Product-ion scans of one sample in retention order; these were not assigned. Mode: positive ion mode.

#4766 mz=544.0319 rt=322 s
Mass	Relative
104.988	75.00
134.015	100.00
186.993	75.00
216.014	50.00
244.925	25.00
244.947	25.00
269.003	75.00
298.021	100.00
298.050	50.00
326.937	25.00
326.955	75.00
408.940	25.00
408.971	50.00
430.909	25.00
490.925	25.00
490.959	25.00
512.943	25.00
512.971	25.00

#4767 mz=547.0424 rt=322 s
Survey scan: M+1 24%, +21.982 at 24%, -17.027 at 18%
Mass	Relative
136.941	7.42
218.936	7.42
219.044	100.00
219.086	14.84
241.020	22.27
267.992	7.42
301.027	22.27
301.041	29.69
322.998	14.84
323.028	37.11
383.027	14.84
383.046	7.42
405.011	7.42
405.033	7.42
487.013	7.42

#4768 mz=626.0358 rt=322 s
Mass	Relative
104.987	15.84
104.998	47.56
134.008	15.84
162.046	15.84
186.988	79.25
268.989	78.86
269.024	31.69
270.002	15.84
298.026	100.00
298.043	31.69
326.927	15.84
326.950	31.69
351.010	15.84
408.948	31.69
408.965	15.84
430.941	15.84
432.991	15.84
433.006	15.84
490.962	31.69
512.911	31.69
512.923	31.69
594.941	31.69

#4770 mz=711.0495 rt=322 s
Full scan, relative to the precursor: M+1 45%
Mass	Relative
219.031	60.30
269.003	60.30
284.968	20.09
301.039	60.30
323.018	60.30
383.035	100.00
404.999	40.19
405.030	60.30
405.045	20.09
465.050	40.19
486.979	40.19
487.016	100.00
487.038	20.09
487.044	79.88
547.035	40.19
547.065	20.09
547.141	20.09
569.019	40.19
569.046	60.30
620.957	20.09

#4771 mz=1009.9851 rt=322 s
Mass	Relative
514.994	68.70
515.029	50.78
516.006	59.18
517.012	81.30
518.012	50.00
518.038	40.09
600.007	40.09
600.035	32.06
679.002	40.09
679.034	32.06
680.016	71.78
680.042	60.30
681.046	51.12
681.054	32.06
682.018	82.42
762.010	32.06
763.034	32.06
764.021	95.41
845.014	40.09
845.051	32.06
846.011	100.00
928.069	32.06

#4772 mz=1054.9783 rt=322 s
Mass	Relative
268.980	6.12
269.005	6.12
433.006	12.24
514.994	6.12
515.013	6.12
644.936	12.24
678.998	12.24
726.903	12.24
726.930	12.24
726.994	12.24
808.926	31.49
808.954	50.44
809.018	12.24
890.926	49.56
890.947	92.14
891.002	34.69
925.041	12.24
931.943	12.24
931.960	12.24
972.967	100.00
973.032	18.37
1054.965	24.49

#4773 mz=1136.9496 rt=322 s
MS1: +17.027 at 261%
Mass	Relative
268.994	5.01
514.988	5.01
515.010	5.01
562.925	5.01
597.010	5.01
726.907	5.01
726.938	5.01
726.975	10.02
808.906	10.02
808.946	20.04
808.990	5.01
843.001	10.02
844.013	5.01
890.956	30.32
891.010	10.02
972.892	27.69
972.940	66.85
1013.912	10.02
1013.965	10.02
1054.933	100.00
1095.968	10.02
1136.962	43.43

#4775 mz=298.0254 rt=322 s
Mass	Relative
134.016	100.00
157.032	33.33

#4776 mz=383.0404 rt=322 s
Mass	Relative
103.998	7.81
118.972	15.61
136.939	7.81
159.996	15.61
201.015	23.43
219.037	100.00
219.071	7.81
241.015	15.61
241.030	7.81

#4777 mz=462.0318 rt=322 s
Mass	Relative
134.010	100.00
244.942	25.00
269.005	25.00

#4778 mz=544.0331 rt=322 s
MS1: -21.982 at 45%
Mass	Relative
104.985	11.08
104.995	22.17
134.020	100.00
186.987	22.17
186.999	33.25
216.022	11.08
244.929	11.08
268.989	22.17
298.011	33.25
298.033	44.34
298.045	22.17
326.949	11.08
408.917	11.08
408.953	22.17
430.909	11.08
490.952	11.08
512.929	22.17

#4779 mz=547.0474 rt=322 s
Mass	Relative
136.934	7.17
186.995	7.17
219.031	100.00
240.952	7.17
241.022	14.33
269.005	7.17
282.983	14.33
301.034	60.25
301.063	35.67
323.023	35.84
383.016	7.17
383.060	7.17
404.993	7.17
405.007	7.17
405.030	7.17

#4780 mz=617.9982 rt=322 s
Mass	Relative
186.985	50.00
219.040	25.00
268.994	50.00
371.978	50.00
372.005	75.00
372.024	25.00
453.974	50.00
453.995	100.00
456.952	25.00
536.005	50.00

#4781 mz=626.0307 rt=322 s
Mass	Relative
104.991	48.10
134.020	32.06
186.985	32.06
186.999	64.11
244.942	16.03
268.994	100.00
298.033	97.31
298.047	32.06
408.922	16.03
408.948	16.03
430.929	16.03
432.982	16.03
462.030	16.03
490.949	32.06
512.942	16.03
572.947	16.03
594.910	32.06
594.940	32.06

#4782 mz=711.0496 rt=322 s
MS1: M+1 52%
Mass	Relative
186.993	12.54
219.023	25.07
219.044	50.15
269.001	25.07
269.010	12.54
269.019	12.54
284.975	25.07
300.936	12.54
301.029	25.07
301.039	37.62
323.028	37.62
383.043	69.87
383.101	12.54
405.021	37.62
405.038	25.07
426.988	12.54
464.937	12.54
465.037	12.54
487.015	100.00
547.173	12.54
569.012	50.15
569.059	25.07

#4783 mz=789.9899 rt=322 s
Mass	Relative
104.994	30.76
186.993	30.76
187.008	46.14
268.991	100.00
269.021	15.38
269.999	15.38
298.016	15.38
298.035	30.76
350.993	15.38
433.003	61.52
433.023	46.14
462.039	46.14
490.962	15.38
514.978	30.76
515.013	30.76
544.002	30.76
544.025	15.38
572.934	15.38
572.957	30.76
597.026	15.38
654.959	30.76
676.937	15.38

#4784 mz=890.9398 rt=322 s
Mass	Relative
268.980	25.00
269.007	25.00
480.935	50.00
515.019	25.00
562.888	25.00
562.928	75.00
644.892	50.00
644.917	75.00
644.939	75.00
726.914	100.00
726.944	75.00
726.967	50.00
808.881	25.00
808.961	25.00
836.891	25.00
845.969	25.00

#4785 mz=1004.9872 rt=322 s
Mass	Relative
269.992	33.33
433.000	66.65
433.014	66.65
515.000	33.33
516.037	33.33
597.006	33.33
676.911	33.33
676.948	33.33
758.913	66.65
758.940	66.65
758.963	33.33
840.937	100.00
840.970	33.33
840.978	33.33
841.002	66.65
841.027	33.33
922.025	33.33
922.917	33.33
922.955	66.65
924.984	33.33

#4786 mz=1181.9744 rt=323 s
Mass	Relative
433.003	100.00
515.010	50.00
679.015	100.00
935.957	50.00
1099.976	50.00

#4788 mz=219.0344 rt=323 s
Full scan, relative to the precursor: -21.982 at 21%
Mass	Relative
62.984	100.00

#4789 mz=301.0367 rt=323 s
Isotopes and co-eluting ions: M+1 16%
Mass	Relative
118.971	20.00
159.994	39.99
201.017	79.98
219.035	100.00
219.056	39.99

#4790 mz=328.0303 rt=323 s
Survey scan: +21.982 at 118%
Mass	Relative
134.039	100.00
164.025	100.00
216.975	100.00

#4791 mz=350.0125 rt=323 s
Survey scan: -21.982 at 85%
Mass	Relative
156.014	100.00
156.025	97.66
238.962	19.53
350.012	39.06

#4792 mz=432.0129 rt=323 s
Mass	Relative
104.994	7.03
142.947	7.03
156.021	35.11
186.997	7.03
238.973	21.07
238.990	7.03
350.012	100.00
350.036	63.04
371.994	7.03

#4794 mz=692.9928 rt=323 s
Mass	Relative
104.992	31.81
128.949	15.91
186.989	31.81
187.003	31.81
268.991	63.62
270.989	15.91
272.007	15.91
282.981	100.00
283.014	31.81
283.033	31.81
292.945	15.91
292.972	15.91
350.993	31.81
364.964	15.91
432.991	47.73
446.965	31.81
447.003	63.62
447.018	31.81
458.948	31.81
528.985	31.81
538.976	31.81
633.265	31.81

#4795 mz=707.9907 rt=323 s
Mass	Relative
104.981	5.24
104.992	26.20
186.999	46.39
219.031	5.24
269.001	100.00
269.988	5.24
298.016	71.83
326.043	5.24
350.991	10.47
380.013	5.24
432.991	10.47
433.008	20.95
433.029	10.47
462.039	10.47
462.057	10.47
490.952	10.47
514.994	10.47
544.055	10.47
572.947	10.47
594.934	15.71
594.971	15.71
676.944	20.95

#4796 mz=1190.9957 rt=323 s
Mass	Relative
269.001	50.00
432.991	50.00
515.006	50.00
530.961	50.00
530.994	50.00
679.037	100.00
760.958	50.00
760.993	50.00
761.043	50.00
777.001	50.00
843.016	100.00
843.041	50.00
843.086	50.00
924.976	50.00
925.018	50.00
925.099	50.00
944.921	50.00
1026.932	100.00
1108.882	100.00
1108.929	100.00
1108.990	100.00
1190.992	100.00

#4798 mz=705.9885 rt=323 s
Mass	Relative
268.998	100.00
269.017	66.65
292.962	33.33
293.973	66.65
294.972	66.65
295.967	33.33
374.959	33.33
376.962	33.33
399.927	33.33
432.994	66.65
433.008	33.33
433.023	33.33
459.978	33.33
514.997	33.33
515.022	66.65
563.948	33.33
678.986	33.33
703.010	33.33

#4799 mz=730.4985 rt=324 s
Mass	Relative
186.983	50.00
269.005	100.00

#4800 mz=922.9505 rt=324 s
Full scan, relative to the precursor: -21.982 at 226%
Mass	Relative
186.985	25.00
269.000	25.00
433.008	25.00
435.236	25.00
514.974	25.00
515.003	25.00
594.896	25.00
594.940	25.00
676.904	50.00
676.926	75.00
676.973	75.00
676.999	25.00
758.905	75.00
758.932	50.00
758.951	100.00
758.978	50.00
759.009	50.00
759.025	25.00
776.973	25.00
836.968	25.00
840.929	50.00
840.986	75.00

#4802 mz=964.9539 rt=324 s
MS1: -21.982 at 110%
Mass	Relative
269.003	71.92
350.993	28.76
432.991	28.76
554.915	43.14
620.938	28.76
620.966	43.14
621.005	28.76
636.920	43.14
636.941	57.52
636.969	71.92
637.019	28.76
659.039	28.76
702.962	71.92
702.999	43.14
718.968	100.00
784.929	43.14
784.957	43.14
785.036	43.14
800.963	99.32
800.983	57.52
882.948	71.92
883.024	43.14

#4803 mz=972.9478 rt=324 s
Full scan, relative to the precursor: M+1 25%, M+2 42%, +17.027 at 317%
Mass	Relative
269.019	7.84
433.003	15.67
480.922	7.84
515.009	7.84
528.994	7.84
562.931	31.35
562.948	7.84
562.961	7.84
597.009	7.84
644.938	75.39
724.650	7.84
726.880	15.67
726.936	64.16
748.992	7.84
774.973	7.84
808.873	23.51
808.924	100.00
808.956	94.38
890.862	23.51
890.917	94.38
891.009	15.67
972.935	23.51

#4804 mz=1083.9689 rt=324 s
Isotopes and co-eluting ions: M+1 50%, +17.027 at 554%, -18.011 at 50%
Mass	Relative
186.983	13.29
269.000	100.00
269.017	26.59
432.991	26.59
796.979	26.59
837.948	26.59
837.981	26.59
838.026	26.59
878.924	26.59
878.986	53.17
919.960	81.64
919.986	87.35
920.476	26.59
960.975	84.18
961.027	53.17
961.454	26.59
961.489	26.59
1001.914	26.59
1001.967	53.17
1001.998	39.87
1002.510	26.59
1042.958	39.87

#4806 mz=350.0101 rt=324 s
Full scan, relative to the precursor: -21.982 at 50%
Mass	Relative
156.013	100.00
216.994	33.33
238.969	33.33

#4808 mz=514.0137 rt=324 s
Mass	Relative
128.957	9.63
186.991	4.82
238.969	4.82
268.989	4.82
350.012	100.00
371.972	4.82
371.996	9.63
372.015	4.82
432.015	9.63

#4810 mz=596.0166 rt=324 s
Mass	Relative
104.992	11.35
160.029	11.35
186.993	11.35
348.922	11.35
350.017	100.00
371.996	22.71
430.908	11.35
432.021	67.29
454.006	34.06
512.932	11.35
536.002	11.35

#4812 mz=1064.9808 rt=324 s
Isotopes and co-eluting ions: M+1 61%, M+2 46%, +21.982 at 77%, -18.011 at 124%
Mass	Relative
269.003	22.50
292.965	15.00
515.000	15.00
515.032	15.00
654.948	15.00
654.998	15.00
676.944	15.00
676.973	15.00
736.950	37.50
736.984	30.00
758.940	22.50
818.955	30.00
819.011	37.50
840.929	46.44
900.969	45.70
901.007	37.50
922.904	22.50
922.959	70.02
923.006	37.50
982.993	30.00
1004.896	37.13
1004.936	100.00

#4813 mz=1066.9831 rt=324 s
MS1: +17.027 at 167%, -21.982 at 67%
Mass	Relative
268.982	50.00
433.000	50.00
433.026	50.00
515.013	100.00
679.012	50.00
738.947	100.00
739.008	50.00
739.023	50.00
820.971	50.00
821.007	75.00
842.927	50.00
842.947	50.00
902.923	50.00
902.978	75.00
903.050	50.00
922.980	50.00
924.903	50.00
924.967	75.00
984.893	75.00
1006.920	75.00
1006.960	75.00
1007.000	75.00

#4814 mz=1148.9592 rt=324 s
Mass	Relative
268.987	33.33
514.997	100.00
515.019	33.33
597.036	33.33
612.977	33.33
760.997	33.33
761.024	33.33
820.955	66.65
820.999	66.65
842.959	33.33
843.033	66.65
843.057	66.65
902.919	33.33
903.008	33.33
924.975	66.65
984.951	100.00
984.981	66.65
1006.928	66.65
1006.982	100.00
1088.912	100.00
1088.963	100.00
1088.995	100.00

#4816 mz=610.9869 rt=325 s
Mass	Relative
104.987	20.00
186.999	20.00
187.998	20.00
200.973	20.00
269.001	39.99
269.017	39.99
282.988	100.00
292.955	20.00
305.009	20.00
356.066	20.00
432.997	20.00
446.989	20.00
562.961	20.00

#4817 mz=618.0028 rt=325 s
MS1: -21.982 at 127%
Mass	Relative
104.987	33.20
269.001	16.60
371.983	33.20
372.018	33.20
394.009	16.60
415.983	16.60
453.974	33.20
453.995	83.01
454.016	100.00
456.973	33.20
535.979	66.41
536.008	16.60
538.989	16.60

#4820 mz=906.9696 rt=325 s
Mass	Relative
186.980	50.00
268.989	50.00
514.997	50.00
515.029	100.00
578.930	50.00
578.981	50.00
660.895	50.00
660.935	100.00
660.979	100.00
679.016	50.00
742.868	50.00
742.929	100.00
783.942	50.00
824.966	50.00

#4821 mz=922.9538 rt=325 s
Mass	Relative
268.987	20.00
269.008	20.00
432.979	20.00
515.026	20.00
594.903	20.00
594.930	20.00
594.958	20.00
676.945	100.00
676.967	39.99
677.018	20.00
758.894	39.99
758.921	60.01
759.018	20.00
761.001	20.00
840.929	39.99
840.950	20.00
840.986	39.99
841.047	20.00

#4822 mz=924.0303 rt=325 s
Mass	Relative
269.003	66.65
284.968	33.33
433.000	33.33
514.038	33.33
514.987	66.65
515.016	33.33
596.017	66.65
617.959	33.33
617.977	33.33
618.011	33.33
676.945	33.33
699.981	66.65
700.007	100.00
700.029	66.65
759.947	33.33
759.990	33.33
760.044	66.65
781.980	66.65
782.066	33.33
841.973	33.33
842.001	33.33
864.024	66.65

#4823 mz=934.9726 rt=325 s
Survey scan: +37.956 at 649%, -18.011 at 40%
Mass	Relative
286.976	50.00
292.960	50.00
433.998	50.00
456.964	50.00
515.013	50.00
538.924	50.00
538.983	50.00
606.928	50.00
606.977	50.00
620.960	100.00
688.938	50.00
688.960	50.00
702.936	50.00
702.962	50.00
702.988	100.00
711.025	50.00
762.052	50.00
770.887	50.00
770.942	100.00
784.965	100.00
785.005	100.00
852.969	100.00

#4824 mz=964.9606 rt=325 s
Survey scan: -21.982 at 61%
Mass	Relative
268.991	24.63
472.931	24.63
554.912	24.63
554.935	49.27
554.955	24.63
620.991	24.63
636.959	61.28
702.973	49.27
702.999	36.94
718.923	36.65
718.950	100.00
740.025	24.63
784.934	24.63
784.985	36.94
785.020	36.94
800.916	48.97
800.943	61.28
800.971	61.28
866.955	24.63
882.899	24.63
882.941	36.94
882.962	36.94

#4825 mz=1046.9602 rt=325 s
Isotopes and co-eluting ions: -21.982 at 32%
Mass	Relative
268.994	8.72
432.991	17.43
515.013	8.72
538.934	8.72
554.931	8.72
718.938	17.43
718.972	34.86
784.965	17.43
784.989	17.43
785.020	17.43
800.932	43.36
800.959	43.36
866.971	26.15
882.899	25.93
882.970	100.00
883.033	17.22
904.939	17.43
949.029	17.43
964.931	26.15
964.957	58.50
964.996	17.43
965.018	26.15

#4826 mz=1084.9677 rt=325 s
Mass	Relative
187.001	33.33
268.994	66.65
433.012	66.65
514.991	33.33
838.958	33.33
839.003	33.33
879.458	33.33
879.941	33.33
919.978	33.33
920.443	33.33
920.490	33.33
920.912	33.33
920.959	66.65
921.014	66.65
921.466	33.33
942.961	66.65
960.989	33.33
961.921	33.33
961.951	66.65
961.973	33.33
962.026	33.33
1002.960	100.00

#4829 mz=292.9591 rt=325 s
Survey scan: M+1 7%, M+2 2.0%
Mass	Relative
84.964	3.71
128.955	100.00

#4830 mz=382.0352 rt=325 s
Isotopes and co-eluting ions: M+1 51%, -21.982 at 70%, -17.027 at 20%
Mass	Relative
104.989	100.00
128.948	100.00
136.005	100.00
156.002	100.00
350.010	100.00

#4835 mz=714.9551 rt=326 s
Mass	Relative
104.987	20.00
128.943	20.00
128.952	60.01
186.985	39.99
187.007	39.99
268.996	100.00
269.012	79.98
292.948	20.00
350.991	20.00
408.959	39.99
414.954	20.00
433.000	39.99
490.946	60.01
538.970	20.00
572.964	39.99
594.917	39.99
620.946	20.00
644.925	20.00
668.867	39.99
668.911	20.00

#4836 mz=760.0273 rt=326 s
Mass	Relative
268.994	100.00
269.008	50.00
350.012	50.00
453.998	50.00
454.025	50.00
514.006	100.00
535.995	100.00
579.952	50.00
617.959	50.00
617.983	100.00
618.022	100.00

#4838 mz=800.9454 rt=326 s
Mass	Relative
144.919	25.00
187.001	25.00
218.940	25.00
268.994	50.00
292.965	50.00
308.921	75.00
308.938	50.00
374.943	25.00
374.959	25.00
374.984	25.00
390.910	25.00
433.014	25.00
456.961	100.00
456.988	25.00
472.925	50.00
472.947	50.00
538.950	50.00
538.999	50.00
554.945	100.00
554.971	100.00
620.953	50.00
636.924	75.00

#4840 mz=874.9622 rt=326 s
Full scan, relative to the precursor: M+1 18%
Mass	Relative
104.991	66.65
186.997	66.65
202.974	66.65
269.001	100.00
284.970	66.65
284.979	66.65
350.996	33.33
432.991	66.65
448.952	33.33
448.979	100.00
456.955	33.33
464.947	66.65
474.023	33.33
514.991	33.33
530.968	66.65
530.987	33.33
531.007	33.33
538.967	66.65
546.963	100.00
620.942	66.65
620.984	66.65
702.962	66.65

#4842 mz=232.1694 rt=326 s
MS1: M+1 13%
Mass	Relative
106.082	12.39
133.094	24.78
146.058	12.39
160.079	24.78
161.089	100.00

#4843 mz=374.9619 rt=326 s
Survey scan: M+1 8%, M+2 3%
Mass	Relative
128.954	100.00

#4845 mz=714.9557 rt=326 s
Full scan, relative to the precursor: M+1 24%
Mass	Relative
104.991	60.01
128.955	60.01
186.995	79.98
187.008	79.98
268.973	20.00
268.996	100.00
292.943	20.00
292.962	60.01
408.919	20.00
408.959	60.01
456.964	20.00
480.904	20.00
490.943	20.00
490.996	20.00
515.992	20.00
538.957	20.00
586.876	39.99
586.930	20.00
644.942	20.00
668.925	20.00

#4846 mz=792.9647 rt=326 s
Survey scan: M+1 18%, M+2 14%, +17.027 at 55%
Mass	Relative
104.989	33.33
128.946	33.33
186.997	33.33
202.972	66.65
268.996	100.00
269.017	33.33
284.956	33.33
284.972	100.00
284.984	33.33
292.965	33.33
366.964	33.33
448.975	66.65
448.996	33.33
462.997	33.33
464.922	33.33
464.968	66.65
530.981	33.33
546.930	33.33
547.124	33.33
726.952	33.33
784.965	33.33
784.985	33.33

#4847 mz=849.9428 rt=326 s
Mass	Relative
186.991	50.00
268.996	100.00
269.010	100.00
292.960	50.00
685.932	100.00
685.983	50.00
726.937	50.00
767.944	50.00
849.942	50.00

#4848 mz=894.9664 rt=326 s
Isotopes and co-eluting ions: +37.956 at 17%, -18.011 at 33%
Mass	Relative
186.985	33.33
186.995	33.33
268.994	100.00
269.003	66.65
514.990	33.33
566.996	33.33
567.043	66.65
730.955	33.33
782.915	33.33

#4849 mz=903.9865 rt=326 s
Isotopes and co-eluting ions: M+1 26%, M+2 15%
Mass	Relative
268.998	75.00
269.014	50.00
284.965	25.00
366.973	25.00
432.991	100.00
448.958	50.00
492.950	25.00
493.965	25.00
494.006	25.00
494.037	50.00
514.974	25.00
515.003	50.00
515.019	50.00
530.984	50.00
576.033	50.00
597.998	25.00
620.960	25.00
658.044	50.00
658.084	25.00
678.990	25.00
702.951	25.00
866.975	50.00

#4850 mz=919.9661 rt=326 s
Mass	Relative
104.991	16.93
186.987	25.42
187.005	33.86
268.151	8.47
268.989	100.00
292.958	8.47
292.977	8.47
350.991	8.47
351.009	8.47
432.994	25.42
433.011	16.93
433.038	8.47
508.984	8.47
515.006	8.47
673.946	16.93
714.972	33.86
755.943	25.42
755.981	33.86
796.963	42.14
837.912	16.93
837.957	25.42
837.993	16.93

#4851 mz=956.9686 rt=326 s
Mass	Relative
186.989	20.00
202.970	39.99
268.980	20.00
268.996	100.00
284.963	60.01
448.975	20.00
464.937	20.00
514.997	39.99
530.968	39.99
546.969	20.00
612.974	20.00
695.026	20.00
710.984	20.00
751.957	39.99
792.962	39.99
815.019	20.00
833.975	20.00
875.187	20.00

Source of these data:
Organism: Homo sapiens
MS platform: ABI Sciex 6600 TripleTOF
Study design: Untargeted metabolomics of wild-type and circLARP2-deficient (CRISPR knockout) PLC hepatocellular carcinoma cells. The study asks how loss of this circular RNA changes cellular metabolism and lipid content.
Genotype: circLARP2 knockout
Strain: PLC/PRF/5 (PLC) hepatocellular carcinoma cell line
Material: Cultured cells
This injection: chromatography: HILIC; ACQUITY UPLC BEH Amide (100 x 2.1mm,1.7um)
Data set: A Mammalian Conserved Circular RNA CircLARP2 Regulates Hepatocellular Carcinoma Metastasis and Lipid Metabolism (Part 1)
